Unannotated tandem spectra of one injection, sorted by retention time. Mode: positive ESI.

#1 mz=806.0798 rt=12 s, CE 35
peak 89.0598 / 999, peak 95.0115 / 313, peak 97.9248 / 341, peak 102.8533 / 330, peak 104.1424 / 360, peak 133.0858 / 860, peak 141.8489 / 445, peak 148.9441 / 619, peak 151.1118 / 456, peak 165.1054 / 568, peak 241.2161 / 708, peak 249.7568 / 668, peak 387.8871 / 680, peak 463.0771 / 693, peak 493.3664 / 642

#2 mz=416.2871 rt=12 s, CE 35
peak 73.0284 / 999, peak 129.0544 / 779, peak 133.0864 / 901, peak 167.9877 / 781, peak 220.0071 / 763, peak 346.1636 / 872, peak 371.2315 / 901

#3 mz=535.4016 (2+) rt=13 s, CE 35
peak 102.4679 / 80, peak 104.9449 / 71, peak 121.2412 / 79, peak 133.0863 / 312, peak 144.6121 / 90, peak 173.4539 / 207, peak 173.4630 / 999, peak 243.8454 / 127, peak 257.8347 / 129, peak 881.8302 / 167

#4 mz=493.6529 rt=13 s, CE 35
peak 89.0598 / 999, peak 133.0863 / 759, peak 159.0003 / 499, peak 191.0848 / 571, peak 284.7453 / 557, peak 410.1469 / 634

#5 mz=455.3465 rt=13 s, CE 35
peak 191.1081 / 819, peak 204.8103 / 967, peak 265.2663 / 776, peak 327.2861 / 811, peak 348.3732 / 999

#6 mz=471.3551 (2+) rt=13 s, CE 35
peak 100.3843 / 33, peak 104.4971 / 38, peak 112.0574 / 36, peak 116.6603 / 34, peak 122.3640 / 36, peak 127.2843 / 40, peak 132.7957 / 42, peak 133.0860 / 80, peak 158.3224 / 43, peak 165.4317 / 48, peak 173.4614 / 999, peak 187.3984 / 52, peak 189.6049 / 45, peak 189.8878 / 50, peak 221.1382 / 56, peak 307.1994 / 57, peak 307.2481 / 55, peak 413.1664 / 57

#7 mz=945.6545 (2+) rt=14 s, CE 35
peak 162.1661 / 144, peak 173.4550 / 523, peak 173.4645 / 999, peak 188.6259 / 180, peak 216.0139 / 200, peak 238.5986 / 198, peak 297.8246 / 218, peak 421.8935 / 230, peak 466.6595 / 260, peak 519.9415 / 214, peak 589.6124 / 205, peak 698.0775 / 204, peak 701.0769 / 196, peak 759.4971 / 215, peak 784.3762 / 208, peak 947.1555 / 236, peak 1032.8440 / 222, peak 1315.6431 / 205, peak 1562.1044 / 257

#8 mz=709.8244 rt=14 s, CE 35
peak 89.0604 / 999, peak 133.0870 / 931, peak 214.0228 / 358, peak 239.1518 / 409, peak 383.1457 / 423, peak 495.2735 / 447, peak 496.2741 / 430, peak 535.8599 / 423, peak 552.3320 / 407, peak 602.8640 / 338, peak 608.4014 / 663, peak 664.4626 / 751

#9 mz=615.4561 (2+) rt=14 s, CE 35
peak 117.7558 / 137, peak 122.5014 / 142, peak 133.0859 / 407, peak 140.9750 / 150, peak 147.3317 / 170, peak 147.3514 / 296, peak 147.3605 / 551, peak 147.3703 / 184, peak 147.3804 / 165, peak 147.3902 / 230, peak 147.3982 / 150, peak 152.8550 / 157, peak 170.6319 / 153, peak 173.4568 / 999, peak 173.4660 / 452, peak 177.1121 / 199, peak 227.8944 / 173, peak 236.5415 / 205, peak 464.4590 / 243, peak 617.4599 / 239, peak 931.4930 / 220, peak 953.0074 / 224

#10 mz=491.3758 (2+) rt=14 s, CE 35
peak 98.7703 / 47, peak 101.6856 / 49, peak 112.8320 / 67, peak 113.0219 / 49, peak 113.3540 / 53, peak 115.0037 / 72, peak 127.0450 / 61, peak 130.4594 / 63, peak 133.0862 / 170, peak 138.8993 / 58, peak 155.3524 / 69, peak 161.4277 / 68, peak 162.8666 / 73, peak 173.4595 / 999, peak 197.3854 / 70, peak 207.7346 / 72, peak 220.9346 / 89, peak 267.3164 / 85, peak 288.9230 / 188, peak 493.3152 / 266, peak 739.4744 / 94, peak 788.2670 / 125

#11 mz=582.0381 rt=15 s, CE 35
peak 87.0442 / 599, peak 89.0598 / 999, peak 133.0856 / 519, peak 136.0805 / 423, peak 177.1126 / 468, peak 209.0372 / 531, peak 398.9714 / 431, peak 425.7875 / 460, peak 454.3540 / 495

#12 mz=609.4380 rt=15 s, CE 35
peak 89.0598 / 852, peak 133.0860 / 850, peak 242.0222 / 999, peak 502.5353 / 952

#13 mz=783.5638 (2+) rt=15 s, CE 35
peak 161.1178 / 99, peak 173.4571 / 999, peak 173.4664 / 295, peak 179.2155 / 88, peak 185.9382 / 99, peak 208.0625 / 94, peak 208.9468 / 92, peak 245.9160 / 106, peak 246.7172 / 95, peak 300.5776 / 116, peak 674.9013 / 135, peak 738.2352 / 112, peak 1522.0576 / 155

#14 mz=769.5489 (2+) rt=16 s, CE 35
peak 133.0860 / 859, peak 133.0907 / 136, peak 168.1791 / 127, peak 173.4557 / 999, peak 173.4653 / 798, peak 177.1123 / 590, peak 177.9130 / 128, peak 186.9064 / 134, peak 190.0826 / 138, peak 216.6414 / 160, peak 221.1389 / 260, peak 228.4088 / 131, peak 259.8767 / 161, peak 287.5805 / 157, peak 330.0172 / 136, peak 341.3411 / 153, peak 365.6439 / 162, peak 376.9454 / 168, peak 621.8792 / 163, peak 989.7845 / 163, peak 998.5849 / 164, peak 1196.8461 / 177

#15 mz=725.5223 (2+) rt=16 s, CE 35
peak 128.8693 / 55, peak 131.0703 / 58, peak 133.0860 / 695, peak 173.4595 / 999, peak 175.0970 / 86, peak 176.2219 / 78, peak 177.1125 / 594, peak 178.1158 / 106, peak 216.0801 / 62, peak 220.7833 / 72, peak 221.1387 / 116, peak 240.1247 / 67, peak 242.2352 / 79, peak 345.7978 / 91, peak 355.0656 / 91, peak 441.9044 / 78, peak 459.7189 / 75, peak 665.4650 / 86, peak 717.5109 / 129, peak 922.2370 / 80, peak 1169.8507 / 124, peak 1447.2875 / 96

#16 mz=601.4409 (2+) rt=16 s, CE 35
peak 110.2496 / 48, peak 111.4000 / 48, peak 115.9224 / 46, peak 117.0909 / 77, peak 128.5480 / 48, peak 130.9231 / 59, peak 133.0860 / 316, peak 144.3492 / 66, peak 159.2376 / 64, peak 173.4621 / 999, peak 175.7517 / 60, peak 177.1123 / 157, peak 191.2240 / 67, peak 213.9578 / 74, peak 236.5381 / 95, peak 335.4673 / 83, peak 347.3802 / 84, peak 373.4185 / 82, peak 375.6883 / 76, peak 640.8732 / 87, peak 922.7031 / 92, peak 1192.0123 / 90

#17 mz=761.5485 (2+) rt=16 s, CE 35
peak 130.2884 / 88, peak 133.0859 / 370, peak 138.8489 / 94, peak 139.7642 / 100, peak 152.1990 / 113, peak 156.2559 / 132, peak 173.4607 / 999, peak 197.0502 / 120, peak 200.8177 / 136, peak 224.6285 / 126, peak 332.0384 / 117, peak 338.8362 / 127, peak 364.8148 / 142, peak 370.6917 / 132, peak 453.9680 / 140, peak 550.5189 / 135, peak 578.5264 / 131, peak 951.1001 / 144, peak 1227.4380 / 178, peak 1478.0385 / 210

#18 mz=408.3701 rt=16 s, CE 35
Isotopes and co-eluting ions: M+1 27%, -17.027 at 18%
peak 68.9724 / 631, peak 80.9477 / 858, peak 110.1375 / 630, peak 138.9417 / 659, peak 149.0747 / 715, peak 195.1229 / 999, peak 217.9729 / 622, peak 230.7724 / 702, peak 392.9606 / 674

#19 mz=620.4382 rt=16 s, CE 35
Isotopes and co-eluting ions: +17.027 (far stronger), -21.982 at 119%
peak 81.0239 / 175, peak 87.0443 / 182, peak 89.0597 / 542, peak 123.8712 / 180, peak 133.0860 / 432, peak 145.8145 / 150, peak 147.0799 / 169, peak 165.0919 / 142, peak 256.9608 / 173, peak 277.2174 / 535, peak 453.0404 / 140, peak 566.5087 / 167, peak 603.4095 / 427, peak 620.4425 / 999

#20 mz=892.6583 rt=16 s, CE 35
peak 133.0862 / 954, peak 391.9277 / 818, peak 539.0507 / 839, peak 685.8842 / 999

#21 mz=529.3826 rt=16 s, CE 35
peak 89.0599 / 912, peak 105.0376 / 569, peak 133.0860 / 999, peak 177.1116 / 499, peak 322.8441 / 547, peak 409.0766 / 533

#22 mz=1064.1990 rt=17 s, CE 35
peak 103.0222 / 425, peak 121.9940 / 396, peak 156.1172 / 470, peak 301.7472 / 672, peak 313.8879 / 620, peak 405.1688 / 601, peak 569.9027 / 708, peak 748.8225 / 999, peak 857.0405 / 769, peak 873.2042 / 753

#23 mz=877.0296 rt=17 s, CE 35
peak 94.0067 / 245, peak 96.9152 / 199, peak 97.0126 / 233, peak 115.8551 / 318, peak 116.1586 / 305, peak 133.0858 / 999, peak 150.1924 / 309, peak 177.1125 / 532, peak 178.0465 / 309, peak 180.1673 / 318, peak 191.8650 / 373, peak 219.1213 / 319, peak 481.8276 / 435, peak 550.8090 / 448, peak 577.5184 / 410, peak 685.1760 / 483, peak 761.3375 / 478

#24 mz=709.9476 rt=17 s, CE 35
peak 89.0605 / 999, peak 133.0867 / 881, peak 167.7899 / 350, peak 187.2113 / 347, peak 324.3846 / 340, peak 496.2735 / 551, peak 608.4023 / 450, peak 657.7533 / 338, peak 664.4624 / 653

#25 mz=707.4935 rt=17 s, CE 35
peak 87.0449 / 166, peak 89.0602 / 211, peak 133.0872 / 321, peak 358.4018 / 195, peak 383.1448 / 320, peak 399.8885 / 169, peak 433.5027 / 162, peak 439.2064 / 410, peak 464.8468 / 168, peak 495.2720 / 877, peak 599.5895 / 222, peak 607.3964 / 522, peak 655.9286 / 172, peak 663.4611 / 999

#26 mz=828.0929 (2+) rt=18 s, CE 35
peak 146.7656 / 71, peak 153.8436 / 66, peak 163.1068 / 69, peak 173.4625 / 999, peak 179.4033 / 78, peak 238.5351 / 95, peak 254.6943 / 94, peak 257.8720 / 91, peak 260.7106 / 101, peak 299.0081 / 91, peak 429.5419 / 95, peak 508.2411 / 115, peak 510.7580 / 107, peak 871.7386 / 102, peak 929.0508 / 114, peak 1248.5928 / 105, peak 1259.1193 / 113, peak 1539.4971 / 136

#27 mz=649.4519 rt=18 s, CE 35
peak 96.4108 / 110, peak 97.2522 / 105, peak 104.2962 / 86, peak 147.3313 / 121, peak 147.3410 / 183, peak 147.3517 / 130, peak 147.3603 / 377, peak 147.3700 / 157, peak 147.3802 / 101, peak 173.4577 / 684, peak 385.7314 / 102, peak 437.5579 / 96, peak 495.6211 / 106, peak 524.0926 / 96, peak 649.4501 / 999

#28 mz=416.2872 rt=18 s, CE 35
peak 106.1237 / 959, peak 117.0945 / 826, peak 133.0863 / 972, peak 145.9874 / 869, peak 214.8238 / 863, peak 222.8368 / 837, peak 252.1660 / 999, peak 297.9291 / 931, peak 356.4385 / 914

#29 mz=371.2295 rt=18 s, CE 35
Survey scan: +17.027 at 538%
peak 67.0091 / 523, peak 71.0854 / 640, peak 89.0597 / 948, peak 129.0546 / 999, peak 149.0876 / 589, peak 303.1020 / 518

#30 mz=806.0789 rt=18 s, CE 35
peak 87.0442 / 408, peak 89.0598 / 810, peak 103.0389 / 256, peak 133.0861 / 999, peak 139.9634 / 370, peak 241.2170 / 412, peak 295.7303 / 445, peak 432.8338 / 577, peak 470.8329 / 517, peak 533.4810 / 491, peak 540.8036 / 467, peak 665.4476 / 502

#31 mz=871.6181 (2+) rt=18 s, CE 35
peak 147.3374 / 245, peak 147.3482 / 333, peak 147.3584 / 759, peak 147.3670 / 333, peak 147.3771 / 233, peak 159.0792 / 184, peak 162.9736 / 166, peak 173.4566 / 999, peak 173.4658 / 361, peak 183.4488 / 185, peak 184.0884 / 171, peak 189.0991 / 227, peak 209.7567 / 188, peak 225.2404 / 192, peak 285.3197 / 215, peak 432.3754 / 216, peak 502.3512 / 267, peak 656.3528 / 217, peak 1054.3483 / 232, peak 1067.9872 / 252, peak 1212.3540 / 250

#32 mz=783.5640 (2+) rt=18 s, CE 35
peak 172.3160 / 78, peak 172.8416 / 69, peak 173.4618 / 999, peak 290.8838 / 88, peak 467.7763 / 92, peak 1072.2717 / 104

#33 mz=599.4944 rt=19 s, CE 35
peak 89.0597 / 999, peak 90.0631 / 257, peak 103.0393 / 261, peak 112.9801 / 274, peak 133.0862 / 409, peak 137.1664 / 289, peak 151.1062 / 272, peak 175.0457 / 260, peak 193.8834 / 261, peak 236.0214 / 270, peak 252.1710 / 273, peak 315.8434 / 276, peak 322.3771 / 291, peak 328.7472 / 261, peak 416.7807 / 283, peak 599.4985 / 572

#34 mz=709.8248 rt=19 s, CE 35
peak 89.0603 / 999, peak 133.0868 / 637, peak 177.1134 / 388, peak 197.1754 / 289, peak 324.3307 / 354, peak 365.6930 / 321, peak 378.2578 / 300, peak 440.2109 / 426, peak 466.9285 / 343, peak 496.2737 / 410, peak 504.3422 / 302, peak 571.2879 / 344, peak 605.0267 / 390, peak 608.4006 / 510, peak 664.4651 / 925

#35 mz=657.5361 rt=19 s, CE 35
peak 86.9848 / 496, peak 89.0599 / 999, peak 99.8567 / 417, peak 133.0861 / 832, peak 287.7119 / 446, peak 329.9399 / 594, peak 365.0638 / 448

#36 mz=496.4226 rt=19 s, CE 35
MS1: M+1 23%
peak 71.9831 / 488, peak 79.9169 / 464, peak 81.8796 / 411, peak 89.0600 / 999, peak 107.0100 / 463, peak 117.9995 / 415, peak 224.9370 / 430, peak 292.9534 / 415, peak 294.8790 / 721, peak 301.2139 / 500, peak 380.8192 / 482, peak 485.6573 / 511

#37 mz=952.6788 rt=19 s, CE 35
peak 110.0789 / 540, peak 119.8436 / 506, peak 125.9893 / 589, peak 137.8378 / 697, peak 150.0461 / 839, peak 176.8226 / 776, peak 178.0454 / 684, peak 192.2341 / 812, peak 237.8356 / 769, peak 239.2283 / 743, peak 274.7868 / 934, peak 717.2868 / 983, peak 848.0145 / 945, peak 922.8817 / 999

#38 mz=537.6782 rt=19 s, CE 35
peak 89.0598 / 999, peak 133.0861 / 495, peak 134.0893 / 586, peak 166.9709 / 468, peak 240.8777 / 444

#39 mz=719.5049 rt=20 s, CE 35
peak 89.0604 / 999, peak 106.0640 / 483, peak 192.0357 / 472, peak 230.8523 / 500, peak 247.1963 / 525, peak 308.3424 / 481, peak 353.9025 / 521, peak 355.3539 / 479, peak 601.0762 / 639

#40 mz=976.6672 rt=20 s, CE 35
peak 133.8851 / 790, peak 206.8999 / 877, peak 239.9285 / 870, peak 410.3270 / 874, peak 579.5988 / 999, peak 634.5682 / 925, peak 738.4070 / 955, peak 841.5186 / 870

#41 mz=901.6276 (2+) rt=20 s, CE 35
peak 147.3432 / 167, peak 147.3516 / 362, peak 147.3623 / 494, peak 147.3725 / 269, peak 147.3808 / 118, peak 147.4006 / 160, peak 159.5774 / 171, peak 173.4574 / 999, peak 173.4665 / 351, peak 222.8224 / 145, peak 226.6509 / 160, peak 301.9414 / 149, peak 359.8542 / 161, peak 489.7492 / 195, peak 550.0857 / 204, peak 603.5349 / 296

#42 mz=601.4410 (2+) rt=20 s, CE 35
peak 114.5448 / 68, peak 120.2554 / 59, peak 126.9504 / 59, peak 133.0860 / 349, peak 134.5966 / 60, peak 142.6139 / 67, peak 147.2093 / 79, peak 162.4178 / 74, peak 171.9265 / 68, peak 173.4598 / 999, peak 177.1123 / 143, peak 178.1154 / 90, peak 183.3275 / 72, peak 206.0657 / 98, peak 206.4928 / 77, peak 213.0936 / 73, peak 233.0762 / 93, peak 325.2367 / 82, peak 335.8769 / 92, peak 370.9453 / 98, peak 417.2577 / 92, peak 1044.0875 / 109

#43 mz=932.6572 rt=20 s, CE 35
peak 94.8811 / 576, peak 113.1304 / 602, peak 118.0062 / 754, peak 132.8540 / 723, peak 305.3303 / 999, peak 380.3876 / 970, peak 416.3448 / 969

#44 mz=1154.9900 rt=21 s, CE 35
peak 126.9942 / 528, peak 147.1039 / 603, peak 226.1012 / 701, peak 277.7137 / 820, peak 370.4194 / 853, peak 433.6633 / 821, peak 626.9204 / 999, peak 972.5351 / 972

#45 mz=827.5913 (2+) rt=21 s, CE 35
peak 141.1641 / 62, peak 151.8197 / 74, peak 162.3515 / 56, peak 173.4605 / 999, peak 201.8541 / 57, peak 204.6383 / 70, peak 237.0245 / 69, peak 246.5635 / 62, peak 264.4400 / 108, peak 295.9594 / 75, peak 328.5326 / 71, peak 331.7276 / 81, peak 437.0716 / 70, peak 902.7545 / 100

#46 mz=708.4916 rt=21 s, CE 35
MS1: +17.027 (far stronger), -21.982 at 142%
peak 89.0603 / 358, peak 147.1613 / 167, peak 277.2192 / 189, peak 382.3385 / 167, peak 383.1455 / 290, peak 418.9044 / 182, peak 427.8662 / 190, peak 439.2077 / 560, peak 495.2720 / 944, peak 551.3333 / 546, peak 607.3972 / 573, peak 634.8694 / 205, peak 663.4603 / 981, peak 691.4696 / 326, peak 708.4992 / 999

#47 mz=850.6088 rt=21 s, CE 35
peak 89.0598 / 829, peak 98.8591 / 489, peak 98.9467 / 520, peak 116.9075 / 523, peak 118.8504 / 564, peak 124.0954 / 547, peak 133.0859 / 759, peak 264.8928 / 858, peak 465.4746 / 896, peak 592.9286 / 987, peak 747.5656 / 999

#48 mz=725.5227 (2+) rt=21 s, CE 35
peak 132.6734 / 94, peak 133.0859 / 688, peak 173.4609 / 999, peak 176.9799 / 120, peak 177.1122 / 282, peak 178.1155 / 195, peak 183.6244 / 116, peak 208.5486 / 122, peak 213.8364 / 124, peak 237.4460 / 130, peak 273.6777 / 129, peak 283.9916 / 118, peak 290.7817 / 139, peak 304.0444 / 129, peak 309.1898 / 145, peak 349.5082 / 155, peak 541.8253 / 134, peak 619.3736 / 136, peak 718.0167 / 159, peak 872.1058 / 158, peak 994.0637 / 154, peak 1215.8948 / 172

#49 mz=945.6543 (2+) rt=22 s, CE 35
peak 173.4539 / 199, peak 173.4631 / 999, peak 174.6042 / 97, peak 237.9072 / 121, peak 250.8044 / 142, peak 389.2256 / 118, peak 1529.1769 / 132

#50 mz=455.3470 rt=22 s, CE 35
peak 133.0860 / 999, peak 181.1786 / 637, peak 206.1145 / 723, peak 278.1158 / 641

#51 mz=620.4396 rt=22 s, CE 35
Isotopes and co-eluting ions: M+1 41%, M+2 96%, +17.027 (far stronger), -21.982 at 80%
peak 89.0598 / 364, peak 121.0651 / 168, peak 133.0860 / 220, peak 277.2160 / 355, peak 534.9974 / 141, peak 603.4114 / 473, peak 620.4421 / 999

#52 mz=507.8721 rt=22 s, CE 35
peak 89.0596 / 999, peak 93.1058 / 666, peak 133.0862 / 944, peak 164.1113 / 667, peak 340.2359 / 714, peak 454.7896 / 823, peak 476.3883 / 777

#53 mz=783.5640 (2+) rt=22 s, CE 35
peak 131.7405 / 135, peak 173.4552 / 797, peak 173.4649 / 999, peak 220.0932 / 243, peak 221.3441 / 165, peak 229.4407 / 158, peak 292.0656 / 191, peak 296.8734 / 188, peak 329.6847 / 198, peak 342.5896 / 185, peak 378.8707 / 209, peak 497.6607 / 175, peak 577.0511 / 230, peak 806.1155 / 196, peak 1522.0692 / 275

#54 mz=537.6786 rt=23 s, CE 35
peak 71.9245 / 450, peak 89.0598 / 999, peak 133.0860 / 630, peak 215.2663 / 476, peak 446.6543 / 487, peak 452.1947 / 480, peak 460.4669 / 481, peak 461.6612 / 521, peak 531.6977 / 469

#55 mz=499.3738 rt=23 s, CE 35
peak 79.0070 / 311, peak 88.9183 / 377, peak 89.0598 / 999, peak 122.8311 / 321, peak 133.0860 / 424, peak 164.9209 / 406, peak 231.9193 / 349, peak 263.7439 / 349, peak 274.9390 / 324, peak 294.8786 / 725, peak 354.1723 / 354, peak 362.8670 / 552, peak 387.7818 / 334, peak 490.3690 / 334

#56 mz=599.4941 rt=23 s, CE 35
peak 75.0980 / 356, peak 87.0440 / 366, peak 89.0597 / 999, peak 106.0071 / 352, peak 117.8730 / 355, peak 133.0862 / 888, peak 160.1843 / 299, peak 177.1126 / 564, peak 269.9632 / 337, peak 275.2300 / 376, peak 386.9004 / 381, peak 413.2849 / 363, peak 435.0820 / 332, peak 599.4947 / 940

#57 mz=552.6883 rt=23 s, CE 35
peak 73.0283 / 618, peak 73.9159 / 798, peak 89.0599 / 952, peak 123.1526 / 650, peak 133.0864 / 999, peak 251.8591 / 676, peak 262.8362 / 671, peak 351.0276 / 657, peak 379.9875 / 743, peak 509.7911 / 708

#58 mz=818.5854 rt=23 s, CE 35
peak 89.0600 / 401, peak 107.9523 / 326, peak 111.0985 / 297, peak 113.9824 / 319, peak 133.0860 / 999, peak 142.8288 / 410, peak 142.8804 / 331, peak 170.9987 / 388, peak 186.9049 / 459, peak 260.0378 / 449, peak 263.7828 / 440, peak 268.7845 / 476, peak 333.2603 / 555, peak 403.0189 / 523, peak 610.1856 / 602, peak 643.7925 / 589, peak 643.8580 / 673, peak 805.9766 / 600

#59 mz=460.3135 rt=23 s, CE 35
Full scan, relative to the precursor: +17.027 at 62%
peak 89.0597 / 999, peak 164.9222 / 719, peak 180.0488 / 741, peak 235.0047 / 640, peak 311.7289 / 818

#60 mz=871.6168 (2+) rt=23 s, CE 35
peak 147.3386 / 182, peak 147.3478 / 270, peak 147.3572 / 520, peak 147.3676 / 229, peak 147.3766 / 239, peak 147.3865 / 134, peak 173.4581 / 999, peak 260.6521 / 165, peak 308.9032 / 142, peak 541.5581 / 209, peak 672.8862 / 194

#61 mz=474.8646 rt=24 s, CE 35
peak 110.8426 / 922, peak 180.1760 / 892, peak 197.9798 / 937, peak 234.0210 / 895, peak 240.0246 / 882, peak 288.7415 / 785, peak 392.2441 / 950, peak 453.0987 / 999

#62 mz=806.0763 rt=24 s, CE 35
peak 87.0440 / 405, peak 89.0597 / 985, peak 93.1251 / 262, peak 102.0800 / 303, peak 128.1080 / 367, peak 133.0390 / 408, peak 133.0860 / 999, peak 134.9369 / 433, peak 135.8188 / 448, peak 171.8797 / 529, peak 335.7287 / 504, peak 602.7859 / 612

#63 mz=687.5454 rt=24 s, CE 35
peak 89.0598 / 999, peak 133.0859 / 850, peak 177.1128 / 422, peak 258.7921 / 490, peak 303.9417 / 415, peak 384.9667 / 388, peak 401.3636 / 415, peak 536.9402 / 453, peak 687.5491 / 605

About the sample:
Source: Homo sapiens
Mass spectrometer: Obitrap ID-X Tribrid
Run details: material: tibial bone; time: 2-10 days (fresh, pre-placement); clinical group: deceased body donor; method: reversed-phase C18, positive ESI, lipidomics; decomposition stage: Fresh
Data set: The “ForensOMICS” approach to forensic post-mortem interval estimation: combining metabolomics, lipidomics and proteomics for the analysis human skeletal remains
